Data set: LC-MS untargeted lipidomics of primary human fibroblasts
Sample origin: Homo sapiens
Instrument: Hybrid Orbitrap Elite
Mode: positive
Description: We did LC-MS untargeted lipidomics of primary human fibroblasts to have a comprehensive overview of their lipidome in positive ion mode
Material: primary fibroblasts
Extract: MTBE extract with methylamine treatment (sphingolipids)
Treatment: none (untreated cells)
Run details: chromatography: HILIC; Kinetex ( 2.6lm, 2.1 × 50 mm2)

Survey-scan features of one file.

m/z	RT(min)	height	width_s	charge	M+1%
257.267	0.84	1.1e5	3	-	-
291.215	0.84	9.9e4	3	-	-
404.206	0.84	9.1e4	5	-	-
350.326	0.84	8.3e4	4	-	-
333.290	0.84	8.1e4	2	-	-
352.321	0.84	7.7e4	3	-	-
322.274	0.84	6.8e4	13	-	-
441.368	0.84	6.7e4	3	-	-
293.196	0.84	6.6e4	3	-	-
333.300	0.84	5.5e4	3	-	-
354.337	0.84	5.3e4	3	-	-
212.201	0.84	5.2e4	7	-	-
509.205	0.84	5.1e4	2	-	-
253.253	0.84	4.6e4	3	-	-
214.217	0.84	4.4e4	2	-	-
307.274	0.84	3.8e4	3	-	-
592.550	0.84	3.8e4	3	-	-
346.272	0.84	3.7e4	2	-	-
238.217	0.84	3.3e4	13	-	-
296.259	0.86	1.1e7	3	1	19
298.274	0.86	5.2e6	3	-	-
279.232	0.86	1.3e6	4	1	12
294.243	0.86	9.0e5	6	-	-
312.253	0.86	6.2e5	13	1	18
413.337	0.86	5.4e5	4	1	16
305.259	0.86	5.2e5	4	-	-
309.298	0.86	3.9e5	7	1	7
354.312	0.86	3.5e5	7	1	13
318.240	0.86	3.1e5	4	1	14
328.285	0.86	1.8e5	4	1	14
591.509	0.86	1.7e5	2	1	27
251.237	0.86	1.4e5	4	-	-
270.283	0.86	1.1e5	5	-	-
336.326	0.86	1.1e5	3	-	-
314.305	0.86	7.7e4	7	1	23
623.571	0.86	7.7e4	7	-	-
567.545	0.86	7.1e4	4	1	39
233.190	0.86	5.8e4	3	-	-
595.576	0.86	5.5e4	3	-	-
340.296	0.86	5.0e4	5	-	-
313.274	0.86	4.9e4	3	-	-
308.280	0.86	3.9e4	6	-	-
308.290	0.86	3.3e4	2	-	-
281.267	0.87	2.1e6	3	1	5
263.237	0.87	1.1e6	5	1	20
278.248	0.87	7.8e5	4	-	-
593.525	0.87	4.2e5	7	1	26
270.243	0.87	1.6e5	6	-	-
268.227	0.87	1.1e5	7	-	-
291.268	0.87	7.9e4	7	-	-
233.227	0.87	3.2e4	7	-	-
314.269	0.88	3.4e5	3	-	-
254.212	0.88	6.1e4	7	-	-
244.191	0.88	3.3e4	5	-	-
280.264	0.90	1.1e7	7	1	19
308.295	0.90	1.6e6	7	-	-
297.262	0.90	1.1e6	6	1	5
595.541	0.90	6.7e5	7	1	22
245.226	0.90	3.5e5	10	1	17
356.327	0.90	2.5e5	10	-	-
261.221	0.90	1.8e5	6	1	16
342.300	0.90	1.1e5	10	1	18
242.212	0.90	6.0e4	7	-	-
240.196	0.90	5.9e4	7	1	16
342.311	0.90	4.4e4	9	-	-
243.211	0.90	4.0e4	12	-	-
615.507	0.90	3.8e4	7	-	-
230.175	0.90	3.4e4	7	-	-
617.523	0.90	3.3e4	9	1	38
296.259	0.91	6.5e6	6	1	1
214.180	0.91	2.3e5	3	-	-
226.180	0.91	1.0e5	8	1	12
609.520	0.91	6.2e4	11	1	37
355.332	0.91	3.3e4	7	1	34
280.266	0.92	4.0e5	5	1	6
228.196	0.92	1.6e5	9	1	15
357.348	0.92	1.0e5	8	1	21
369.348	0.92	8.1e4	5	1	23
383.363	0.92	4.8e4	6	1	26
300.290	0.92	4.1e4	8	1	28
263.237	0.94	1.1e6	6	-	-
280.260	0.94	2.2e5	4	-	-
371.290	0.94	1.6e5	12	1	17
385.379	0.94	1.5e5	7	1	20
341.316	0.94	1.2e5	6	1	22
280.268	0.94	8.8e4	7	1	27
577.530	0.94	6.8e4	8	1	39
280.269	0.94	6.4e4	7	1	17
334.235	0.94	4.7e4	13	1	24
357.330	0.94	4.2e4	10	-	-
214.180	0.95	2.5e5	7	1	10
371.363	0.95	2.1e5	7	1	21
315.272	0.95	1.5e5	11	1	8
611.536	0.95	9.0e4	8	1	32
336.251	0.95	8.6e4	8	1	17
280.272	0.95	5.6e4	7	1	20
415.353	0.95	3.2e4	17	-	-
343.332	0.96	4.5e5	7	1	20
295.227	0.96	3.4e4	9	-	-
202.144	0.96	3.4e4	8	-	-
200.165	0.98	2.8e5	6	1	12
254.248	0.99	1.5e5	10	1	14
279.251	0.99	1.1e5	10	-	-
252.232	0.99	9.7e4	9	-	-
372.322	0.99	7.5e4	9	1	18
272.259	0.99	5.2e4	9	1	23
355.212	0.99	4.4e4	6	1	22
353.243	0.99	4.4e4	8	1	15
314.269	1.01	8.2e5	8	-	-
310.238	1.01	2.3e5	14	1	18
359.327	1.01	1.7e5	8	1	18
277.216	1.01	9.6e4	18	1	15
207.159	1.01	6.6e4	4	-	-
286.274	1.01	4.6e4	11	-	-
399.358	1.01	3.6e4	9	-	-
200.165	1.02	3.7e5	5	1	9
295.246	1.02	1.1e5	14	-	-
357.311	1.02	7.9e4	8	1	25
387.358	1.02	7.5e4	17	-	-
249.170	1.02	5.7e4	5	-	-
401.374	1.02	4.5e4	19	1	40
259.238	1.02	3.6e4	7	-	-
231.159	1.02	3.2e4	6	-	-
316.285	1.03	7.9e5	3	-	-
394.353	1.03	2.5e5	6	1	19
344.316	1.03	2.4e5	5	1	18
377.326	1.03	7.7e4	7	1	23
373.306	1.03	5.5e4	12	-	-
385.342	1.03	4.6e4	9	1	21
330.300	1.03	4.3e4	9	1	26
271.202	1.03	3.7e4	7	-	-
245.223	1.03	3.4e4	7	-	-
257.186	1.05	6.8e4	5	-	-
408.368	1.05	5.5e4	7	1	25
363.311	1.05	4.0e4	6	1	23
399.285	1.05	3.7e4	7	-	-
251.185	1.06	1.0e6	3	-	-
380.337	1.06	1.4e5	6	1	17
288.254	1.06	9.8e4	5	1	13
358.295	1.06	4.3e4	9	1	26
217.191	1.06	3.2e4	5	-	-
325.285	1.07	8.0e4	10	1	22
243.170	1.07	5.7e4	5	-	-
296.261	1.07	3.3e4	6	-	-
251.186	1.09	1.7e6	4	1	15
352.306	1.09	2.2e5	6	1	19
335.279	1.09	1.7e5	6	1	13
389.374	1.09	4.8e4	10	1	28
238.202	1.09	3.9e4	5	-	-
216.196	1.09	3.8e4	5	-	-
316.285	1.10	1.1e6	6	1	18
298.274	1.10	6.8e5	9	1	16
296.243	1.10	1.7e5	7	1	16
273.167	1.10	1.5e5	6	1	9
328.248	1.10	1.3e5	14	1	17
324.275	1.10	9.6e4	6	1	12
338.290	1.10	7.6e4	6	1	22
311.269	1.10	5.7e4	8	-	-
264.232	1.10	5.4e4	6	1	15
281.248	1.10	5.0e4	8	1	20
403.389	1.10	3.9e4	9	1	27
338.267	1.10	3.8e4	9	-	-
664.609	1.10	3.6e4	3	1	50
306.279	1.10	3.4e4	9	-	-
244.191	1.12	1.7e5	4	1	10
226.180	1.12	1.5e5	5	1	10
361.343	1.12	1.3e5	7	1	20
230.175	1.12	1.1e5	3	-	-
202.180	1.12	8.7e4	5	1	12
229.155	1.12	6.3e4	5	-	-
636.577	1.12	5.8e4	5	1	40
374.338	1.12	4.0e4	8	1	29
330.264	1.13	2.8e5	10	1	17
322.285	1.13	7.1e4	12	-	-
227.068	1.13	6.5e4	5	-	-
355.296	1.13	5.5e4	12	1	29
230.175	1.14	2.0e5	3	1	15
212.165	1.14	1.9e5	5	1	10
326.233	1.14	5.9e4	14	1	17
296.259	1.16	1.1e6	11	-	-
213.052	1.16	2.2e5	3	1	4
509.431	1.16	5.0e4	7	1	33
240.180	1.17	5.1e5	3	1	28
276.232	1.17	2.0e5	7	1	20
495.416	1.17	8.7e4	6	1	28
365.291	1.18	4.1e5	9	1	20
213.053	1.18	2.2e5	2	1	4
216.160	1.18	1.9e5	4	1	9
223.154	1.18	1.6e5	2	-	-
349.081	1.18	9.2e4	4	1	10
481.400	1.18	6.9e4	6	1	31
360.311	1.18	5.5e4	8	1	24
282.228	1.21	8.6e4	5	1	11
240.184	1.21	4.9e4	6	-	-
223.154	1.23	4.9e5	5	1	10
268.212	1.23	4.3e5	5	1	12
241.184	1.23	3.8e5	3	1	3
467.384	1.23	1.4e5	6	1	22
310.259	1.23	1.0e5	5	1	15
240.186	1.23	3.5e4	4	1	24
332.280	1.24	2.5e5	12	-	-
237.170	1.24	1.2e5	7	1	10
335.066	1.24	7.5e4	5	-	-
202.144	1.24	7.1e4	5	-	-
271.202	1.24	3.6e4	6	-	-
377.291	1.25	5.9e4	8	1	19
453.369	1.25	4.6e4	6	1	31
309.227	1.27	6.8e4	7	1	19
680.604	1.27	6.6e4	6	1	35
708.635	1.27	4.1e4	6	1	29
352.332	1.28	5.5e4	8	1	20
437.374	1.28	3.3e4	6	-	-
438.379	1.29	4.1e5	7	1	21
257.186	1.29	4.5e4	5	-	-
333.283	1.29	4.4e4	12	-	-
466.410	1.29	3.4e4	8	1	26
452.395	1.31	7.5e4	8	1	30
394.318	1.31	3.2e4	11	1	25
324.301	1.32	4.7e5	4	-	-
269.223	1.34	1.1e5	6	1	14
812.698	1.34	9.3e4	6	1	49
810.682	1.34	7.0e4	6	1	46
424.363	1.35	2.7e5	6	1	22
410.348	1.35	3.3e4	7	1	33
369.311	1.36	3.6e4	13	1	28
395.327	1.36	3.5e4	7	-	-
396.332	1.38	4.0e5	6	1	20
325.304	1.38	1.1e5	15	1	11
379.305	1.38	5.6e4	6	1	18
243.170	1.38	5.5e4	5	-	-
207.161	1.38	5.2e4	5	-	-
381.311	1.39	6.5e4	5	-	-
752.661	1.39	3.7e4	5	1	47
255.207	1.40	2.3e5	6	1	14
257.223	1.40	1.3e5	5	1	12
366.275	1.40	3.6e4	9	1	22
240.196	1.40	3.4e4	6	1	16
724.630	1.42	8.5e4	5	1	29
367.296	1.43	7.8e4	6	1	22
223.154	1.44	6.5e4	7	1	12
700.573	1.44	4.7e4	6	1	42
680.480	1.46	3.3e4	119	1	53
243.207	1.47	4.7e5	4	1	11
226.180	1.47	1.5e5	5	1	11
353.280	1.47	8.6e4	7	1	19
325.285	1.47	5.4e4	16	-	-
350.280	1.47	5.3e4	11	1	27
341.280	1.47	5.0e4	9	1	22
301.260	1.47	5.0e4	5	1	22
243.207	1.49	3.9e5	5	1	13
494.812	1.49	7.4e4	44	1	12
229.155	1.49	3.8e4	5	-	-
241.191	1.50	1.7e5	6	1	11
273.217	1.50	5.9e4	5	-	-
270.218	1.51	3.7e4	5	-	-
339.264	1.53	7.2e4	6	1	22
229.191	1.54	6.0e5	6	1	14
768.656	1.54	6.1e4	5	1	37
226.192	1.54	3.2e4	4	-	-
212.165	1.57	2.5e5	5	1	11
287.244	1.57	1.2e5	5	1	12
259.202	1.57	1.0e5	4	1	13
325.249	1.58	7.0e4	5	-	-
381.107	1.60	3.9e4	5	-	-
256.202	1.60	3.3e4	5	-	-
227.176	1.62	2.0e5	5	1	10
209.138	1.62	8.3e4	4	-	-
239.176	1.62	3.5e4	5	-	-
215.175	1.64	1.6e5	2	-	-
238.120	1.64	1.5e5	2	-	-
284.207	1.64	1.0e5	5	-	-
311.233	1.64	3.6e4	5	1	26
269.205	1.64	3.2e4	4	-	-
496.421	1.65	9.6e4	6	1	20
840.714	1.65	3.7e4	5	1	53
482.405	1.66	5.6e5	6	1	22
215.176	1.66	4.8e5	2	1	15
367.092	1.66	3.2e4	5	-	-
238.120	1.68	6.5e5	4	1	7
273.229	1.68	8.8e4	5	-	-
245.186	1.68	8.0e4	4	1	12
812.683	1.68	5.3e4	5	1	53
207.078	1.68	4.5e4	3	-	-
510.436	1.68	4.0e4	6	1	20
215.176	1.69	5.9e5	3	1	12
468.389	1.69	2.8e5	5	1	22
454.374	1.71	5.5e4	5	1	23
284.233	1.71	4.9e4	5	1	19
440.358	1.73	6.3e5	5	1	19
391.284	1.73	2.6e5	137	-	-
329.005	1.73	1.2e5	120	-	-
331.002	1.73	3.9e4	119	-	-
201.160	1.75	8.8e4	2	-	-
213.160	1.76	1.7e5	6	1	12
201.160	1.79	6.1e5	3	1	14
231.170	1.79	1.4e5	4	1	7
371.316	1.79	7.9e4	140	-	-
228.171	1.79	3.2e4	5	-	-
388.233	1.80	4.0e4	7	1	25
246.218	1.80	3.4e4	5	-	-
259.213	1.82	1.2e5	5	1	12
274.249	1.82	5.1e4	5	-	-
856.709	1.82	4.3e4	5	1	50
288.265	1.82	3.8e4	5	1	20
201.160	1.83	8.0e5	5	1	11
532.384	1.83	6.5e4	4	1	27
270.218	1.83	4.3e4	5	-	-
430.389	1.87	3.6e4	9	1	30
279.159	1.90	5.2e4	69	1	24
540.447	1.91	6.8e4	7	1	30
250.180	1.92	3.1e4	6	-	-
526.431	1.94	5.1e5	7	1	29
267.207	1.94	1.1e5	6	1	14
285.217	1.94	6.5e4	6	1	12
512.415	1.97	2.4e5	5	1	24
217.155	1.97	4.7e4	5	-	-
419.316	1.98	5.6e4	119	-	-
498.400	1.99	6.2e4	7	1	36
256.202	2.01	1.1e5	5	1	13
900.735	2.01	4.0e4	4	1	41
245.197	2.01	3.5e4	6	-	-
484.384	2.02	6.1e5	6	1	21
245.186	2.02	4.1e4	5	-	-
287.081	2.05	2.8e5	157	-	-
273.217	2.09	4.3e4	6	1	18
576.410	2.10	7.1e4	5	1	28
240.181	2.12	1.8e5	5	1	8
268.212	2.12	1.2e5	6	1	9
282.228	2.12	3.9e4	6	-	-
263.082	2.14	4.3e4	98	-	-
338.280	2.14	3.7e4	9	1	19
312.362	2.16	4.9e4	7	1	27
323.269	2.16	4.3e4	18	-	-
584.473	2.16	4.2e4	14	1	42
410.472	2.17	7.3e4	7	1	30
570.457	2.19	3.9e5	7	1	27
327.008	2.19	1.1e5	135	-	-
240.207	2.20	4.8e4	6	-	-
556.442	2.23	1.6e5	7	1	26
542.426	2.24	4.6e4	7	1	27
259.202	2.25	9.4e4	6	1	15
242.186	2.25	4.1e4	6	-	-
241.191	2.27	4.7e4	6	1	13
708.512	2.28	3.2e4	108	-	-
528.410	2.30	4.4e5	7	1	27
672.343	2.34	5.8e5	5	1	32
677.298	2.34	4.0e4	6	1	30
713.369	2.34	3.2e4	5	-	-
655.316	2.35	5.4e5	5	1	27
728.405	2.35	1.0e5	6	1	41
700.374	2.35	5.3e4	6	1	40
742.421	2.35	4.6e4	6	1	43
357.311	2.38	1.4e5	8	1	18
620.437	2.38	7.0e4	6	1	42
226.191	2.42	3.2e4	6	-	-
614.484	2.47	2.8e5	8	1	30
245.186	2.50	1.1e5	6	1	10
227.176	2.50	5.3e4	6	1	15
600.468	2.53	1.1e5	7	1	40
268.104	2.58	4.4e4	6	-	-
381.347	2.60	8.0e4	12	1	23
369.311	2.60	6.8e4	9	1	17
301.223	2.60	6.0e4	8	1	15
572.437	2.61	3.7e5	7	1	26
392.288	2.65	6.2e4	133	-	-
275.197	2.65	4.1e4	7	-	-
242.284	2.68	3.3e5	4	-	-
326.378	2.71	2.0e5	7	1	20
664.463	2.71	6.6e4	5	1	33
464.373	2.71	4.9e4	86	-	-
383.363	2.72	3.5e4	10	-	-
357.311	2.72	3.3e4	8	1	22
242.284	2.73	4.3e5	6	1	15
303.228	2.73	3.5e4	5	-	-
658.510	2.79	2.1e5	7	1	31
672.343	2.82	7.1e5	5	1	33
655.316	2.82	3.4e5	5	1	30
700.374	2.82	4.2e4	4	1	38
728.405	2.82	4.1e4	5	1	38
677.298	2.82	3.5e4	6	1	33
644.494	2.83	8.3e4	7	1	33
369.347	2.89	4.2e4	8	1	30
616.463	2.91	2.4e5	7	1	29
400.332	2.91	5.2e4	7	1	24
289.212	2.95	1.1e5	5	1	14
239.149	2.97	6.1e4	7	-	-
352.248	2.97	3.3e4	26	-	-
304.300	2.98	3.5e4	9	1	28
270.218	2.99	3.9e4	6	1	17
708.489	3.01	5.3e4	6	1	53
367.332	3.02	1.1e5	19	-	-
321.254	3.02	4.1e4	11	1	14
352.296	3.02	3.4e4	9	1	23
341.316	3.06	2.4e5	7	1	19
342.300	3.06	4.6e4	7	1	30
702.536	3.09	2.0e5	6	1	31
498.321	3.09	5.5e4	6	1	27
466.175	3.10	3.0e5	3	1	14
449.149	3.10	4.3e4	4	1	20
688.521	3.12	7.3e4	6	1	34
